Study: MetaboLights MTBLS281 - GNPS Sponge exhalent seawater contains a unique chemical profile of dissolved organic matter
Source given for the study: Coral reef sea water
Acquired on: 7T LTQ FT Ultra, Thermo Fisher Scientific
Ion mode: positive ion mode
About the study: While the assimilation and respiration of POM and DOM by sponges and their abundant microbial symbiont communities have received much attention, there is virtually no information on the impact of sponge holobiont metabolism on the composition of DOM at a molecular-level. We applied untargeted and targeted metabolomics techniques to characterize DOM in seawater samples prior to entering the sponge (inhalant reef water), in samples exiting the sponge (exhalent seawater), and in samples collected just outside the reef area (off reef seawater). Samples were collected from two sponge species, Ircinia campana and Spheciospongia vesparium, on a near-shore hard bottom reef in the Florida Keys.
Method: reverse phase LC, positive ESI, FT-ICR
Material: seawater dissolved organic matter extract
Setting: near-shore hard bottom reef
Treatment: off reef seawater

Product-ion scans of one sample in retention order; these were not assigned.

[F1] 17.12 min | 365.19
219.1151 4
219.9597 3
237.2329 3
238.1336 3
247.1467 3
279.1314 36
301.0754 5
303.1043 4
305.1495 5
319.1167 19
320.0362 4
321.2473 5
329.0710 21
333.1970 8
337.1976 7
346.2308 11
347.0930 100
347.9748 6

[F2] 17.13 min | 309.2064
180.9994 2
197.0991 3
229.2354 3
233.1917 3
237.0306 2
245.1037 6
248.9605 10
251.1010 4
253.0379 3
255.0582 3
263.1552 19
265.1642 7
273.1214 13
277.0784 2
281.0903 9
290.1729 4
291.0562 100
292.3129 3

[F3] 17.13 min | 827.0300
281.9846 10
387.1590 4
391.2302 5
534.4225 7
538.3848 5
615.6152 5
627.0573 6
703.2379 4
712.1923 5
727.3203 12
748.2627 6
764.4218 9
782.4926 6
783.0731 6
790.3412 23
791.4972 9
808.2275 100
809.1303 34

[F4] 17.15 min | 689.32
348.1992 4
393.2014 5
492.3247 4
561.2252 23
562.1520 9
607.4141 4
608.4818 5
611.1473 4
627.2545 11
628.3746 10
635.0076 9
643.3411 4
645.0399 8
653.0848 26
653.7640 6
670.2876 19
671.1654 100
672.1024 10

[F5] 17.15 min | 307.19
225.1156 3
229.0994 3
231.1558 3
233.0074 4
243.2162 3
245.0598 4
247.1163 6
249.1391 3
251.2098 3
261.1179 18
263.1187 4
265.2750 3
271.1846 16
275.0796 6
279.2534 7
288.0903 4
289.0598 100
290.0641 5

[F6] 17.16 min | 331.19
203.0181 4
204.9998 3
219.0406 2
253.1328 4
257.0408 4
267.0823 9
270.1526 20
271.1142 15
273.2142 4
275.1401 3
277.1712 3
285.1315 16
287.2253 5
289.2083 3
295.0886 12
303.1786 5
313.1215 100
314.0312 3

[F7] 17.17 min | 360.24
133.9800 3
185.9969 3
198.0009 2
232.0569 20
280.0313 3
282.1478 3
299.0002 2
300.1877 4
314.1695 12
315.0873 7
316.2599 4
317.3545 3
324.2986 11
325.0176 22
330.1935 3
332.0690 3
342.1635 64
342.9996 100

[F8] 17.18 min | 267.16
108.8982 4
179.1834 4
195.0251 3
197.1017 3
203.1682 5
207.1721 7
211.0795 5
213.1703 3
221.0408 15
223.1483 10
224.9685 8
231.0541 22
234.1454 4
235.1868 43
239.0571 11
249.0489 100
250.1622 3
252.1646 3

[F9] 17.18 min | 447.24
293.1093 17
301.1194 4
319.2038 8
320.2162 3
367.0198 3
372.9520 4
383.3307 4
385.0800 5
387.2182 9
389.3495 4
393.2142 5
401.1584 20
402.1389 5
403.2360 6
411.1235 25
428.1982 15
429.0457 100
430.1841 4

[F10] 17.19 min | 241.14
121.0099 35
124.9826 3
135.0511 39
145.1859 2
152.9149 2
163.0610 19
167.0444 5
177.1332 3
180.1331 2
180.9704 36
182.9717 3
185.0175 5
195.0615 13
197.0810 3
199.0015 11
205.0516 65
213.0179 7
223.0264 100

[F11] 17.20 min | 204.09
84.0703 2
122.0721 3
125.9533 45
134.1493 1
138.1216 8
141.9363 2
143.1143 2
144.1613 6
148.0602 6
160.8995 2
162.1229 11
163.0909 1
167.8514 35
172.0428 2
176.0285 11
186.0025 100
186.9552 6
189.0157 3

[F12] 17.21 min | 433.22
293.2516 5
305.2197 9
351.1386 3
353.0953 3
355.1595 5
360.2836 3
361.0543 3
369.1333 4
371.2930 5
373.1515 3
387.1287 22
388.2705 4
389.0573 4
397.0797 23
401.1627 6
414.3081 10
415.1110 100
415.9713 7

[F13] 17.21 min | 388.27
187.1180 6
260.0881 6
260.9869 8
297.1146 5
325.0543 8
326.2328 5
327.1464 5
328.1407 11
342.3525 22
343.0436 20
343.9859 19
345.2389 9
346.0604 7
347.1733 5
352.1754 15
352.9328 12
370.1703 100
371.1450 36

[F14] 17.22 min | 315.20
188.9454 5
233.1734 4
237.0745 4
241.1706 9
251.1635 6
253.1184 4
254.2264 6
255.1565 9
259.1066 5
269.0415 21
270.2685 5
271.2001 9
273.1945 7
279.2022 11
283.0872 7
287.1345 12
297.1048 100
315.2032 14

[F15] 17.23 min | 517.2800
371.2461 4
389.1766 10
390.0809 3
395.0165 3
425.0087 3
435.1390 3
445.2970 5
453.1849 3
455.0829 6
457.2087 6
463.2879 6
471.1552 14
472.2043 5
473.3427 7
481.0790 28
489.5223 4
499.1031 100
500.1848 14

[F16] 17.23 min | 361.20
191.1374 3
215.1821 4
232.9380 5
234.0295 4
283.1256 3
286.8919 4
297.2051 9
299.1573 5
301.0152 6
303.1243 4
315.0930 15
317.0948 5
325.1116 17
329.0964 2
333.2613 6
342.1799 5
343.0423 100
343.9959 6

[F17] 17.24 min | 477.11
323.2612 7
331.1310 4
337.2295 4
349.1508 8
413.1889 7
416.1202 4
417.2533 4
418.3561 4
422.1614 4
423.2214 5
431.0001 17
432.1447 7
433.1152 5
440.0591 10
441.0785 31
458.1221 42
459.0669 100
460.0677 8

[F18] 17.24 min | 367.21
239.1235 4
281.0903 6
285.2653 3
287.0729 3
303.2181 7
309.1150 4
313.2066 3
321.1122 22
322.2140 7
323.1740 5
325.1004 4
331.1236 24
332.0023 3
335.0666 6
339.1639 5
348.1353 7
349.0475 100
350.0706 13

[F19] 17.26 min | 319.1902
185.1775 4
203.1719 12
227.0628 4
235.2075 3
240.9328 5
243.0859 3
245.0307 14
255.1639 6
257.2350 6
259.1278 9
261.2110 4
273.1058 20
275.2614 4
277.3050 4
283.1302 15
287.1310 4
291.2134 5
301.1172 100

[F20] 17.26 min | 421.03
227.1124 39
237.1040 9
251.0549 32
253.1481 19
265.1038 30
276.1555 14
293.1435 82
294.1785 19
357.0484 11
374.3175 11
375.1876 21
377.0730 8
384.1741 9
385.1375 14
389.1144 8
393.0334 60
402.3122 49
403.0809 100

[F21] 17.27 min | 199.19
72.0231 8
83.0405 8
96.9979 15
97.9492 12
111.0127 7
122.1314 7
125.0497 10
129.0640 8
143.1053 23
153.0392 14
155.1702 7
156.9836 38
158.0252 8
162.9861 7
171.0848 53
181.0453 100
181.9555 13
190.0212 9

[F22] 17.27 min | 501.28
355.1419 3
373.1894 22
374.2967 6
409.3092 3
419.0509 4
429.1060 3
437.3871 6
439.3390 6
441.2912 5
443.0820 3
447.0877 7
455.3698 6
457.2524 5
463.3093 3
465.1114 22
466.0172 3
483.2154 100
484.3237 7

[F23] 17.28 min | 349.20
203.0112 2
215.1413 2
221.2012 3
247.1279 4
264.9781 2
267.1265 10
275.1642 3
285.1533 5
287.1617 3
289.1226 6
303.0136 15
305.1737 6
313.1368 17
317.1965 4
321.0891 5
331.0515 100
332.0309 5
339.9125 2

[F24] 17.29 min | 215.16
113.0177 2
120.9965 6
126.0457 4
145.0665 2
151.1408 2
155.0701 5
155.8557 4
157.1264 2
159.0001 13
169.0962 10
171.0558 8
172.2002 2
172.9466 13
178.9453 4
187.1499 12
197.0703 100
197.9666 4
200.0718 2

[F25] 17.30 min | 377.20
249.2167 8
250.1493 4
297.9652 6
298.9411 6
303.0605 4
313.0789 7
315.1850 6
317.1502 4
323.0429 4
327.2363 4
331.1783 17
333.0952 4
341.1024 15
345.1177 9
349.1610 3
358.2439 11
359.1217 100
360.1541 8

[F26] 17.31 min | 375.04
176.9672 4
231.1268 3
247.0492 100
248.1416 9
287.1039 3
303.1881 4
311.1476 6
315.2326 4
317.1346 4
328.1877 6
329.1617 14
330.2615 4
331.2292 4
339.1465 16
343.0867 5
347.1949 5
356.1995 24
357.1001 97

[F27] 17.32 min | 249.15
123.1380 2
147.1279 3
149.0124 4
160.9812 5
173.0704 2
175.0667 3
185.0399 6
187.0979 4
189.1088 11
191.0706 3
193.0595 6
203.0579 19
205.1189 8
207.1472 5
213.1996 8
221.0846 10
231.0154 100
231.9929 3

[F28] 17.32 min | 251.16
120.8980 2
123.1362 2
133.0585 3
159.1511 2
162.8684 2
173.1043 3
176.9794 3
187.1000 5
191.0390 8
193.0778 10
205.1530 20
207.1145 2
208.9866 3
215.1116 10
219.0756 2
223.0172 7
233.0471 100
234.1118 2

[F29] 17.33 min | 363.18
207.1138 2
217.1269 2
235.2137 3
291.2670 3
299.2680 4
301.3362 4
303.2246 5
309.1330 2
317.1879 15
318.2666 4
319.2466 4
326.6808 3
327.1942 21
331.0827 3
335.1490 3
344.1192 6
345.1526 100
346.1732 4

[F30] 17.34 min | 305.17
185.2049 3
201.1088 3
203.1694 9
213.1952 4
217.0899 4
227.0308 5
230.9025 4
241.1549 5
245.1389 9
249.1749 5
259.1086 19
261.1252 4
263.0767 6
269.1716 16
273.1723 4
277.1595 4
286.1417 6
287.1017 100

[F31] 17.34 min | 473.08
309.1730 3
327.1769 6
328.2072 4
345.1418 8
346.0980 5
409.1968 5
411.2446 6
419.0541 5
426.2166 5
427.0675 19
428.1754 4
429.0840 6
436.2124 11
437.0891 27
445.1469 4
454.1366 38
455.0480 100
455.8770 4

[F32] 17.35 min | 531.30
277.3208 3
385.1787 6
403.1300 18
404.0075 6
449.0159 3
452.9766 3
469.3283 7
471.2569 5
477.1743 5
485.1251 12
487.2713 9
495.0800 25
495.9258 7
499.1143 3
512.4071 13
513.1596 100
514.1641 10
521.7489 3

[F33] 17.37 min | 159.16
56.9403 4
102.0037 100
102.9731 48
116.0067 6
117.0134 3
130.9781 3
140.9849 1

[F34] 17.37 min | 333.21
161.1586 2
199.1398 3
213.0754 3
231.2862 3
245.0791 3
255.1319 4
257.0464 3
269.1736 6
271.0943 3
273.0259 9
275.1505 2
279.2738 3
287.1422 17
289.1890 4
291.1186 3
297.1158 15
305.1135 5
315.0420 100

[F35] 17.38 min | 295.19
106.9709 10
154.9197 3
167.0875 6
177.1868 4
189.0718 35
196.9723 4
206.9953 4
209.1348 4
225.1185 9
227.0244 4
235.1867 8
249.0532 21
251.0000 4
252.9542 4
259.1705 18
267.0754 8
277.0884 100
278.0267 4

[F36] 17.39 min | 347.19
209.0255 3
219.1925 2
220.8687 3
247.1708 4
255.0881 3
259.1740 3
265.0961 16
269.0674 3
273.1585 4
283.1744 7
285.1622 5
287.0960 10
301.1474 22
303.3106 5
311.0720 22
319.1479 4
329.1218 100
330.1081 3

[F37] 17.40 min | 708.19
409.2605 7
548.2141 9
579.4045 7
580.0179 13
632.0614 7
636.0584 8
645.2564 7
646.0304 10
654.2483 9
662.8025 14
664.4769 8
666.3931 7
671.3610 9
672.2498 10
672.9548 10
689.1798 35
690.1349 100
690.9934 14

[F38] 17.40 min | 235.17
133.1282 3
147.1198 5
149.0622 4
161.0179 7
163.1663 4
165.0188 5
173.0092 3
175.0356 20
177.0780 13
179.0409 45
189.0475 21
189.9125 4
191.0142 4
193.0857 12
199.0043 13
207.1661 13
217.0898 100
218.2771 5

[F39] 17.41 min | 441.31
217.0040 4
313.0469 5
314.0099 6
325.2362 6
341.0429 4
343.1240 6
365.1371 4
377.3125 4
381.2870 5
395.1271 21
396.1760 5
397.3250 14
405.0403 23
406.1014 5
409.0119 4
413.3623 5
423.1592 100
424.0620 20

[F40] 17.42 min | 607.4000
419.0974 8
450.0448 8
461.2721 11
473.2765 13
479.0787 14
479.9160 13
521.4559 8
525.2051 8
547.2571 10
549.4485 17
560.9049 12
561.5191 11
562.2754 8
563.3247 20
571.1194 45
588.5905 16
589.2072 100
589.9944 24

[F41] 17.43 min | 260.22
87.9427 25
105.9585 100
156.0418 3
190.2202 2
199.1044 52
199.9191 3
201.1107 3
203.2023 2
204.0902 2
214.1077 8
216.1826 1
218.0613 6
219.0384 3
224.1555 1
232.0200 6
242.1334 38
243.1431 7
245.2641 3

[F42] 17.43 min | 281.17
165.0519 3
175.1365 5
183.0658 3
195.1352 9
199.0795 3
207.1846 5
211.0542 4
221.1145 11
221.9784 3
223.1172 3
235.0859 23
237.0578 3
239.2286 5
245.2132 19
249.1961 6
253.1089 13
263.0775 100
263.9725 4

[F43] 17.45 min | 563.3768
389.1514 9
429.2832 7
435.1981 20
485.2473 7
488.8353 7
499.2630 17
500.2012 11
501.2150 9
503.1573 12
505.3336 30
517.0559 16
518.0930 24
519.1034 13
527.2101 41
528.2482 7
544.7864 100
545.2881 79
546.1485 28

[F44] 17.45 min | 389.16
181.0869 5
247.2289 3
261.1843 5
262.1295 3
285.0212 4
311.1773 2
315.0264 2
325.1303 4
327.0675 3
333.1569 11
339.0522 7
343.1026 10
345.2784 5
352.9983 13
357.0342 38
361.3062 3
371.1040 100
371.8322 7

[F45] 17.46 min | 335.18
207.1276 4
243.0610 2
247.1671 2
253.1524 3
259.2987 3
261.0777 3
263.1610 3
271.1801 8
275.1962 6
277.0092 3
281.0829 3
289.0715 12
291.0438 3
299.0863 20
302.9222 3
307.1798 4
317.1487 100
318.1458 3

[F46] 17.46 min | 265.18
139.0344 2
163.0325 2
175.1862 3
177.0315 4
187.1924 4
201.1214 5
205.0379 19
209.1258 6
219.0718 28
220.0861 3
221.2056 4
223.1180 3
229.2200 9
233.1325 4
237.0274 7
247.1221 100
248.0017 9
250.1815 3

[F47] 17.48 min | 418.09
204.0470 2
272.1465 12
273.1246 14
298.3513 3
353.7310 1
355.1943 2
357.2562 1
363.3175 1
371.2309 2
372.2702 1
373.1471 2
374.0276 1
376.3121 1
381.1661 4
382.1646 2
399.1989 20
400.0740 100
401.1184 4

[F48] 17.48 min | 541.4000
174.9964 9
233.1367 5
309.1633 4
348.9767 4
394.9799 4
413.1819 6
414.1851 4
479.1320 5
481.0547 5
487.1787 4
495.1210 6
497.3163 9
498.2855 4
505.0170 14
505.5614 6
523.1096 100
523.7134 6
524.2560 17

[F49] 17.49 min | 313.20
159.1489 3
185.0916 3
205.0375 3
213.0053 4
215.1913 3
229.0499 3
239.1432 8
251.1617 6
253.1962 12
257.0758 6
267.2339 25
269.1481 12
271.0356 7
277.1867 19
281.2446 4
285.2243 18
295.1107 100
296.0387 7

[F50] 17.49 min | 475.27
311.2484 4
329.1635 4
347.1194 7
348.0723 3
403.3770 3
411.0529 12
413.2619 6
415.2424 4
421.1199 5
428.3462 3
429.1109 17
431.2284 11
438.3764 5
439.0829 17
446.8039 4
456.1559 10
457.1146 100
457.9479 7

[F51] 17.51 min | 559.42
233.1524 2
290.9836 6
431.3448 5
432.4287 2
433.1797 2
479.2469 2
495.0851 3
496.1539 3
497.2635 3
505.0814 3
513.3621 4
514.2101 2
515.2744 2
523.2026 13
524.3676 3
527.1731 4
541.1393 100
542.1481 47

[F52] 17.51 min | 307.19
209.0027 2
229.1658 4
233.1047 4
243.2495 4
245.2272 3
247.0771 5
249.2059 3
250.9922 3
253.1303 3
261.0769 19
263.2030 3
265.0367 3
271.0553 16
275.0118 5
278.9652 5
288.1300 8
289.1090 100
290.2097 5

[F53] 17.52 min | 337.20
208.9969 3
223.0047 4
249.0851 2
259.1038 3
273.2553 5
275.2162 4
277.1457 3
283.1597 3
291.1274 14
292.0745 3
295.0136 3
301.1369 29
305.1718 5
307.2433 2
309.1182 3
319.1090 100
320.0659 6
322.3346 2

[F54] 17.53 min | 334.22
136.0302 3
144.0409 6
206.1064 3
256.2029 3
270.1952 5
271.1116 3
274.1280 5
278.2431 3
280.2263 3
287.0894 3
288.1140 14
289.0635 7
298.0210 8
299.0380 5
302.0880 4
306.2526 4
316.1920 100
317.0008 69

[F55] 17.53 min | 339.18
168.9930 3
174.9920 3
211.1628 5
225.0684 3
269.1312 4
275.3349 4
279.2203 6
282.9851 3
285.2491 6
293.1223 18
294.0569 3
295.0376 8
297.0147 4
303.0934 21
307.0030 5
311.0216 5
321.0978 100
322.0979 11

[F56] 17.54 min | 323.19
159.1638 2
185.2281 2
193.0311 2
225.0757 2
242.9102 2
245.0385 4
251.1777 2
259.1308 4
263.1357 8
277.0756 11
278.2787 2
279.1894 2
281.0117 4
287.1207 12
291.1616 5
295.0534 3
305.0437 100
305.9679 3

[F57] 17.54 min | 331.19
185.1350 3
203.1067 3
225.1877 5
231.0467 3
233.1537 3
243.0293 2
253.0450 3
256.9559 6
267.1056 11
269.1786 5
271.1871 9
275.2179 3
285.0875 16
287.2315 4
289.2834 3
295.2984 17
303.2012 5
313.1396 100

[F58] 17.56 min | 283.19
114.8821 8
147.0501 5
177.2003 4
187.1317 8
205.0816 20
208.9378 4
211.1353 4
219.1822 4
223.1906 62
237.0974 21
239.1837 5
241.0730 5
247.2201 17
251.1448 8
253.1858 5
255.0991 8
265.1161 100
266.0148 5

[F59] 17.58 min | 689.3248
415.2425 7
433.2830 9
514.3033 6
561.2703 49
573.6991 6
595.6619 7
599.2966 8
607.2678 6
627.1406 7
629.3389 13
635.0721 10
643.2392 17
645.1516 13
652.1404 8
653.0807 39
670.3689 27
671.1294 100
672.0577 20

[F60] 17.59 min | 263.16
147.0422 5
159.0456 4
161.1316 12
175.1914 7
185.2207 6
189.1165 12
199.0656 6
201.1182 4
203.0895 22
205.2117 7
207.0266 18
217.1554 18
221.1438 10
227.1373 11
235.0772 11
236.1526 3
245.0974 100
245.9048 6

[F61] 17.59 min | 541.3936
232.9371 6
291.1282 5
367.2920 5
414.0853 8
415.2323 13
461.0909 8
478.9641 17
481.2683 13
488.0459 5
489.0511 6
496.0239 8
497.0335 7
499.2821 9
506.1555 16
506.9191 19
524.2641 100
525.1376 39
532.8804 6

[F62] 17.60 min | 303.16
191.0999 3
202.9774 3
215.2357 3
229.2482 3
239.1671 5
243.2256 10
245.1644 6
247.1221 3
257.0599 24
259.2113 6
261.0845 3
267.0992 8
271.0493 4
273.1892 3
275.1399 9
284.1148 7
285.1166 100
285.9665 5

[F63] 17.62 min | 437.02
232.1208 3
274.1310 5
291.0426 50
292.0753 17
309.2348 3
310.1258 4
355.1816 3
373.0927 5
383.2329 2
391.0811 16
392.2431 3
393.1921 3
395.1992 2
400.1635 3
401.1533 12
418.2398 18
419.0479 100
420.1367 3

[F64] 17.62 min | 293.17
179.1579 3
195.0542 3
199.0797 3
201.0820 3
205.1159 3
219.1778 6
220.1791 7
229.1175 6
233.0371 9
235.1123 3
247.0787 20
249.1452 4
251.1868 4
257.0750 17
265.1484 13
274.1608 5
275.0570 100
276.1603 5

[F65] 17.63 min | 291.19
151.1303 4
179.1528 4
187.1371 4
189.0136 4
197.0516 17
207.1499 11
217.0057 4
227.0974 6
231.0981 7
235.0288 6
245.1557 23
247.1424 7
249.1551 5
255.1120 15
259.1134 4
263.2628 10
273.0457 100
273.9910 8

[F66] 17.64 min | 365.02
107.0176 5
125.0145 27
195.1029 3
202.0374 9
219.0616 3
219.9996 19
236.9245 8
248.0706 4
249.1601 3
301.1060 3
305.1487 7
306.9051 21
319.0989 13
321.2643 3
322.8463 13
329.0560 18
346.1407 13
347.0598 100

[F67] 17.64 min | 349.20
220.9503 3
222.1039 3
247.2053 3
267.2023 2
275.2297 3
285.1100 7
287.2374 5
289.1169 5
291.2611 3
295.1830 3
303.1163 18
305.2544 4
313.1623 17
317.1917 7
321.2531 4
330.2851 3
331.1709 100
332.2381 5

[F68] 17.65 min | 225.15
80.9169 7
95.0205 4
111.9440 4
137.0456 10
146.9417 4
149.0313 4
151.0819 3
165.0935 19
169.0927 7
179.0780 100
181.1031 5
183.1334 9
184.0350 4
189.0419 8
193.0338 4
197.1550 12
207.0390 99
208.0077 16

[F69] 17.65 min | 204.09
83.9864 3
118.8819 2
125.9636 63
136.9622 2
137.9958 5
144.1736 7
148.1625 4
155.8255 1
158.1428 5
159.0723 2
160.0928 5
162.0936 8
163.1083 4
168.0574 43
176.1096 11
186.0656 100
187.1192 10
189.1022 4

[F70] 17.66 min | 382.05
248.0327 2
255.1670 2
293.2298 3
294.0914 2
305.3443 3
308.0635 3
319.0843 8
323.1908 4
324.1703 2
336.2042 7
337.0865 5
345.2045 3
346.1057 10
347.0873 4
354.3514 2
363.1839 16
364.1480 41
364.9454 100

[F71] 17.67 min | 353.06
161.0044 2
197.0408 2
214.8359 4
253.0295 2
256.2758 2
275.3038 3
289.0663 2
293.1755 4
299.1647 5
307.2228 13
308.1949 6
309.0826 5
311.2847 4
316.9735 16
325.3904 6
334.2037 23
335.0584 100
336.0620 3

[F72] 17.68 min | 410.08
307.9148 6
338.2443 8
346.2459 11
347.2322 18
349.1895 15
357.1240 7
363.1785 10
364.0178 14
365.0682 98
366.3100 8
367.2502 7
373.1069 13
374.0085 12
374.9520 36
382.2173 5
391.1611 92
392.0970 100
393.0246 29

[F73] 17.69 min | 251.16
122.9496 2
133.0927 1
149.1243 2
163.0029 2
175.0038 1
176.9971 5
187.0679 6
188.9852 3
191.0875 8
193.0624 2
195.0704 4
205.1065 15
207.1746 5
209.2012 6
215.2120 7
223.1299 7
233.0810 100
234.0063 3

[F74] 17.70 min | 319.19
193.1906 2
201.0908 2
226.9775 2
229.2279 3
235.2448 2
239.1626 3
241.1182 3
245.1478 6
255.0123 7
257.1229 3
259.1920 8
273.1772 16
275.1416 6
277.1943 4
283.1215 13
291.1849 5
301.1244 100
302.1574 3
